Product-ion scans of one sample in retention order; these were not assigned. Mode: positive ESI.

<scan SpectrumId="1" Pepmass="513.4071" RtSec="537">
<mz>106.956 142.937 144.073 144.929 158.966 186.980 378.094 511.289 511.394 513.413</mz>
<I>4 9 4 4 5 4 4 5 9 100</I>
</scan>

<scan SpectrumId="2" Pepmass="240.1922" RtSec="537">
<mz>90.974 97.098 115.137 123.130 133.085 137.128 154.120 164.210 181.162 182.156</mz>
<I>61 65 80 46 46 45 50 32 100 37</I>
</scan>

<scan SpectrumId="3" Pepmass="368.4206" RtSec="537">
<mz>90.975 165.089 216.916 252.881 300.854 301.217 302.236 320.863 366.379 368.424</mz>
<I>8 9 8 9 7 8 8 8 7 100</I>
</scan>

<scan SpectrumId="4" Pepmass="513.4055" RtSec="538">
<mz>142.936 158.961 174.944 200.950 336.916 379.922 443.301 482.809 511.392 513.412</mz>
<I>15 9 9 11 9 18 9 10 18 100</I>
</scan>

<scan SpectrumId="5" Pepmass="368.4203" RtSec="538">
<mz>80.949 147.115 150.959 158.961 175.136 299.185 324.986 366.123 366.354 368.423</mz>
<I>7 7 9 7 8 10 6 7 12 100</I>
</scan>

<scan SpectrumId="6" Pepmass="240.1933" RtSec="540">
<mz>123.114 140.108 152.109 153.158 181.162 182.153 240.195</mz>
<I>8 7 11 4 9 10 100</I>
</scan>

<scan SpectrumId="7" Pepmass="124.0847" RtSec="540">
<mz>105.952 124.086</mz>
<I>21 100</I>
</scan>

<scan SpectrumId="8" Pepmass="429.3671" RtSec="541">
<mz>90.975 158.964 159.116 175.115 226.950 294.941 362.920 393.350 411.363 427.297</mz>
<I>24 36 15 18 100 18 17 32 30 24</I>
</scan>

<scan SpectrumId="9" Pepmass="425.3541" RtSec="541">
<mz>90.974 112.076 129.985 135.002 181.046 184.893 185.031 226.949 423.379 425.357</mz>
<I>7 6 7 8 6 6 7 6 10 100</I>
</scan>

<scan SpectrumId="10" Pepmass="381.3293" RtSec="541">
<mz>105.069 106.954 107.961 149.141 243.950 247.134 314.182 321.309 338.327 338.361</mz>
<I>79 52 75 100 65 92 82 73 56 64</I>
</scan>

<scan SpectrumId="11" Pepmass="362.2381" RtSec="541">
<mz>90.976 150.127 158.963 184.195 226.953 227.953 230.057 242.049 360.322 362.241</mz>
<I>16 4 8 9 44 5 5 5 5 100</I>
</scan>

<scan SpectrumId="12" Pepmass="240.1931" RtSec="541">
<mz>109.102 111.085 125.092 144.044 158.182 181.154 199.132 222.190 230.797 240.196</mz>
<I>15 19 12 12 13 14 18 14 12 100</I>
</scan>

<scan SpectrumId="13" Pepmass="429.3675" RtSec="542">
<mz>95.086 155.083 158.964 178.136 226.950 257.181 331.307 393.357 411.375 427.303</mz>
<I>13 13 33 16 100 13 13 28 19 16</I>
</scan>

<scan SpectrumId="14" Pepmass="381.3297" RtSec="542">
<mz>111.121 135.108 149.129 158.969 226.962 300.050 338.341 357.850 379.306 381.334</mz>
<I>14 14 16 15 18 12 15 18 12 100</I>
</scan>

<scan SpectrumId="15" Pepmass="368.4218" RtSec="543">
<mz>102.128 147.120 158.964 233.907 322.320 325.321 337.289 351.426 366.135 368.425</mz>
<I>18 19 18 16 16 14 17 12 17 100</I>
</scan>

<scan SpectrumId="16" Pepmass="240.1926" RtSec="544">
<mz>89.059 123.112 126.096 128.108 146.060 154.162 181.157 182.164 218.043 222.181</mz>
<I>79 79 100 97 87 71 86 76 78 87</I>
</scan>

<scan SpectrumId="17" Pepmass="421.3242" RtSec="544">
<mz>85.099 127.146 138.912 149.025 207.205 216.922 226.945 226.954 226.962 348.321</mz>
<I>59 59 52 93 68 100 62 52 78 77</I>
</scan>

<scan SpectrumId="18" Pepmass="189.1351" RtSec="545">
<mz>80.943 106.907 142.137 147.923 149.123 150.130 155.904 189.138</mz>
<I>10 13 20 11 53 22 14 100</I>
</scan>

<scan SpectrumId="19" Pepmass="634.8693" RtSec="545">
<mz>221.134 224.945 226.950 362.926 430.912 498.897 609.728 613.401 619.636 633.069</mz>
<I>18 21 100 18 28 25 18 18 16 19</I>
</scan>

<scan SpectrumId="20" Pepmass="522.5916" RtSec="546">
<mz>185.884 270.314 296.330 298.343 422.192 466.691 503.586 519.564 519.802 522.596</mz>
<I>5 9 9 7 5 5 5 7 6 100</I>
</scan>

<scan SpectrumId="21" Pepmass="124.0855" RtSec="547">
<mz>105.952 107.072 122.089 124.086</mz>
<I>12 11 8 100</I>
</scan>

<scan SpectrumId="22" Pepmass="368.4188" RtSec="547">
<mz>108.029 149.138 165.975 233.907 297.199 318.053 324.338 327.345 337.267 364.940</mz>
<I>66 100 79 76 51 96 49 49 16 69</I>
</scan>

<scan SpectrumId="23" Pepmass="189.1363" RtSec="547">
<mz>149.924 175.938 189.138</mz>
<I>8 7 100</I>
</scan>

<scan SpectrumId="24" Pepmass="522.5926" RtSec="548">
<mz>90.980 152.086 241.120 269.299 270.315 298.344 490.342 502.381 520.579 522.596</mz>
<I>4 4 3 3 8 9 3 3 4 100</I>
</scan>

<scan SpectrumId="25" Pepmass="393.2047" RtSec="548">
<mz>90.979 158.968 212.965 226.949 228.781 326.988 350.341 354.121 393.208</mz>
<I>16 11 14 9 5 13 13 18 100</I>
</scan>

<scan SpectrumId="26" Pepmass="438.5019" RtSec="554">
<mz>158.958 186.221 212.234 214.251 219.102 242.922 333.337 371.163 436.347 438.503</mz>
<I>12 10 10 11 10 9 10 11 9 100</I>
</scan>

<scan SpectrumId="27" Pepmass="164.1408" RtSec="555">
<mz>135.103 149.123 150.114 164.143</mz>
<I>10 4 3 100</I>
</scan>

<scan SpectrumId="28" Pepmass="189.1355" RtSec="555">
<mz>80.950 106.901 134.095 165.941 174.123 189.137</mz>
<I>16 18 27 20 5 100</I>
</scan>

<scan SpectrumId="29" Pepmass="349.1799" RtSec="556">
<mz>103.940 111.115 122.105 165.165 205.158 253.900 321.320 347.163 347.297 349.183</mz>
<I>5 6 4 5 5 5 6 4 6 100</I>
</scan>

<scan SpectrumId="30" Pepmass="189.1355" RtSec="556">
<mz>148.936 149.120 189.137</mz>
<I>10 18 100</I>
</scan>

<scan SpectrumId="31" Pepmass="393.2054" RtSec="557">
<mz>90.975 125.085 129.985 149.020 256.966 265.951 268.952 322.261 349.250 393.206</mz>
<I>17 19 12 22 20 15 15 18 18 100</I>
</scan>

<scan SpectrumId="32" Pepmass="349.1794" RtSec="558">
<mz>97.102 137.135 162.136 201.037 217.192 247.093 281.264 302.256 333.113 349.183</mz>
<I>6 5 4 4 4 4 4 4 5 100</I>
</scan>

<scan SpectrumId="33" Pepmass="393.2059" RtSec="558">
<mz>158.963 180.181 189.051 226.956 265.964 322.304 323.263 391.199 391.314 393.204</mz>
<I>14 14 13 18 14 17 14 14 18 100</I>
</scan>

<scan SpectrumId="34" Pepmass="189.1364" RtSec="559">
<mz>99.060 147.935 148.104 148.868 149.121 175.932 189.138</mz>
<I>15 11 16 19 13 11 100</I>
</scan>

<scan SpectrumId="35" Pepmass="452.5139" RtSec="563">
<mz>90.972 140.963 216.916 228.274 241.086 270.302 298.346 391.760 450.319 452.519</mz>
<I>5 6 5 6 5 10 7 5 7 100</I>
</scan>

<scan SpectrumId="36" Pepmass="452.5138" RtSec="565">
<mz>200.237 226.949 228.268 242.278 271.321 298.341 386.186 450.733 450.822 452.520</mz>
<I>7 4 4 5 5 8 5 6 6 100</I>
</scan>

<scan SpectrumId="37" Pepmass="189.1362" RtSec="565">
<mz>106.903 120.990 149.934 165.947 174.126</mz>
<I>94 71 69 89 100</I>
</scan>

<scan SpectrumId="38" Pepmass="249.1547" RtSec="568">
<mz>123.132 181.091 249.155</mz>
<I>2 22 100</I>
</scan>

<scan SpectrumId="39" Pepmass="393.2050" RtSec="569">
<mz>107.086 125.132 197.979 226.953 265.971 311.158 353.136 388.908 391.235 393.205</mz>
<I>11 8 8 9 6 10 9 5 7 100</I>
</scan>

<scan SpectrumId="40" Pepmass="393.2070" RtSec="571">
<mz>135.096 158.965 200.233 223.114 226.942 265.967 310.322 355.135 362.896 393.207</mz>
<I>24 31 19 22 26 21 18 16 15 100</I>
</scan>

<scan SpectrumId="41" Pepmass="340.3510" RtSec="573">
<mz>85.099 129.987 134.999 150.126 151.135 256.268 322.326 324.316 324.696 338.341</mz>
<I>100 90 93 85 69 93 63 66 56 68</I>
</scan>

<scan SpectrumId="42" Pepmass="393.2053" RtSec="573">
<mz>129.985 134.096 149.019 211.125 240.191 265.958 302.212 327.207 355.140 393.209</mz>
<I>15 18 22 20 21 17 17 20 18 100</I>
</scan>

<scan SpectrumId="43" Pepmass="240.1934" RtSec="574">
<mz>114.095 125.094 158.971 163.151 166.116 181.145 198.859 201.012 212.101 240.197</mz>
<I>12 11 9 14 13 12 8 9 11 100</I>
</scan>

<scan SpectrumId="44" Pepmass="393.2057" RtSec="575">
<mz>129.986 133.110 149.019 158.961 163.052 226.949 303.313 357.225 391.219 393.210</mz>
<I>8 11 8 11 11 6 8 9 14 100</I>
</scan>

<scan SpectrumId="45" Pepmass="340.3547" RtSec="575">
<mz>76.073 150.138 156.144 216.922 270.993 274.174 324.302 338.341 338.348 340.355</mz>
<I>23 24 23 26 20 30 32 26 18 100</I>
</scan>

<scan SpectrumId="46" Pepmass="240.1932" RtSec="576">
<mz>85.068 114.092 126.100 139.109 172.091 181.159 181.179 183.100 201.079 240.195</mz>
<I>7 8 7 7 2 15 8 7 2 100</I>
</scan>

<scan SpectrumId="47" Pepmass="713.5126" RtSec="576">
<mz>226.958 272.144 662.813 669.966 671.800 691.792 710.555 711.479 711.959 713.513</mz>
<I>24 16 16 31 16 19 17 21 23 100</I>
</scan>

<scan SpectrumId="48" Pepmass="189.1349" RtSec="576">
<mz>106.903 149.117 149.936 159.091 159.875 189.139</mz>
<I>12 22 8 16 7 100</I>
</scan>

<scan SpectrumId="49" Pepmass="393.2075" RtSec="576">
<mz>129.987 169.086 187.167 226.943 322.251 325.234 326.894 391.196 391.326 393.207</mz>
<I>10 13 13 24 9 10 9 12 10 100</I>
</scan>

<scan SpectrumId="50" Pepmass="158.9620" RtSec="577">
<mz>90.976 158.965</mz>
<I>100 10</I>
</scan>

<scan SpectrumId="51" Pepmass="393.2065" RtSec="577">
<mz>129.994 226.967 254.237 326.215 326.866 375.173 390.150 390.429 391.317 393.207</mz>
<I>17 10 13 15 10 9 9 9 19 100</I>
</scan>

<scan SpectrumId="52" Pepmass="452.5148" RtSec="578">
<mz>200.953 216.919 298.339 298.920 302.108 349.879 426.953 450.204 450.310 452.518</mz>
<I>8 7 9 7 7 8 7 7 10 100</I>
</scan>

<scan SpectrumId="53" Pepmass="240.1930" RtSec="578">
<mz>95.081 107.082 123.123 125.093 135.002 152.103 158.961 163.146 181.161 240.196</mz>
<I>11 6 9 8 10 9 10 9 12 100</I>
</scan>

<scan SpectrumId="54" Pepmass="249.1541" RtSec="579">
<mz>150.127 191.073 222.225</mz>
<I>100 87 80</I>
</scan>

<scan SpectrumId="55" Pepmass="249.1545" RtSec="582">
<mz>167.189</mz>
<I>100</I>
</scan>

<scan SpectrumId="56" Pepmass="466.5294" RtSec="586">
<mz>90.975 145.957 189.013 226.955 260.964 265.972 298.347 329.162 400.215 466.533</mz>
<I>6 7 6 9 7 8 14 6 6 100</I>
</scan>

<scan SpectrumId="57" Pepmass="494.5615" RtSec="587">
<mz>90.975 150.131 160.969 207.135 252.873 270.313 299.281 446.902 474.010 494.564</mz>
<I>3 3 3 3 3 5 3 4 4 100</I>
</scan>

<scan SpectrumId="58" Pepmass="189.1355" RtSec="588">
<mz>80.948 147.108 147.928 149.116 149.133 160.097 160.124 167.942 174.107 189.137</mz>
<I>9 11 18 12 9 11 14 14 10 100</I>
</scan>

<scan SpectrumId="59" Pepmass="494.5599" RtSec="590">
<mz>90.977 148.005 199.000 226.948 270.314 298.346 299.344 301.217 491.282 494.565</mz>
<I>9 4 4 10 10 4 4 4 4 100</I>
</scan>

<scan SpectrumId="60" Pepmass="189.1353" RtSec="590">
<mz>109.029 120.964 149.119 174.114 174.131 189.139</mz>
<I>14 13 10 21 26 100</I>
</scan>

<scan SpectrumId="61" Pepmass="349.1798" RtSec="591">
<mz>114.099 145.957 151.094 232.057 303.303 307.257 308.248 333.310 347.238 349.185</mz>
<I>9 7 6 10 7 6 7 7 7 100</I>
</scan>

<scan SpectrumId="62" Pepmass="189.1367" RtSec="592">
<mz>80.943 82.981 131.953 149.939 189.138</mz>
<I>10 7 11 8 100</I>
</scan>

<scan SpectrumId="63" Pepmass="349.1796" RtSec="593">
<mz>157.149 210.201 219.206 221.187 230.069 247.009 248.896 266.246 347.163 349.184</mz>
<I>6 5 5 5 5 5 6 5 10 100</I>
</scan>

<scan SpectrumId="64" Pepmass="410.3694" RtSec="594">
<mz>158.960 321.312 333.308 338.341 348.327 358.299 367.363 376.321 378.328 410.371</mz>
<I>15 13 13 21 23 13 18 30 15 100</I>
</scan>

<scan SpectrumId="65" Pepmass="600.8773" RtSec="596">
<mz>90.980 158.960 226.950 228.895 294.936 319.188 362.934 430.918 576.965 586.412</mz>
<I>33 16 100 15 14 18 43 15 17 16</I>
</scan>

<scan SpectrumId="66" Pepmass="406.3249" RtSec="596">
<mz>184.881 200.956 212.111 243.117 329.283 336.352 336.909 356.280 360.310 406.326</mz>
<I>24 24 41 25 25 28 25 25 35 100</I>
</scan>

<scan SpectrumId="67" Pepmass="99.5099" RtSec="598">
<mz>79.019 82.014 86.999 88.002 88.022 90.972 92.937 97.007 98.003</mz>
<I>79 47 61 100 76 40 60 71 64</I>
</scan>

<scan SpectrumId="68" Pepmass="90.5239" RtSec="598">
<mz>74.937 79.017 79.078 80.033 82.010 83.036 88.003 88.022 89.001 89.021</mz>
<I>9 61 4 10 10 6 22 100 10 3</I>
</scan>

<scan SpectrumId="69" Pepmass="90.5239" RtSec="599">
<mz>75.008 79.017 83.034 88.022</mz>
<I>10 65 8 100</I>
</scan>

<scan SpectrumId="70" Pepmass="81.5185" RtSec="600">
<mz>78.809 79.016 79.290 79.439 79.517</mz>
<I>11 100 4 3 17</I>
</scan>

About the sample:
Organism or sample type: Homo sapiens
MS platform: maXis
Study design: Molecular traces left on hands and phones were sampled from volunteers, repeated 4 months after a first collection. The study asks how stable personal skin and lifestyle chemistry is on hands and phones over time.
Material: hand skin swab
Method: maXis Impact, ESI positive
Time: 4 months after first collection (Time2)
Extract: ethanol-water (1:1)
Dataset: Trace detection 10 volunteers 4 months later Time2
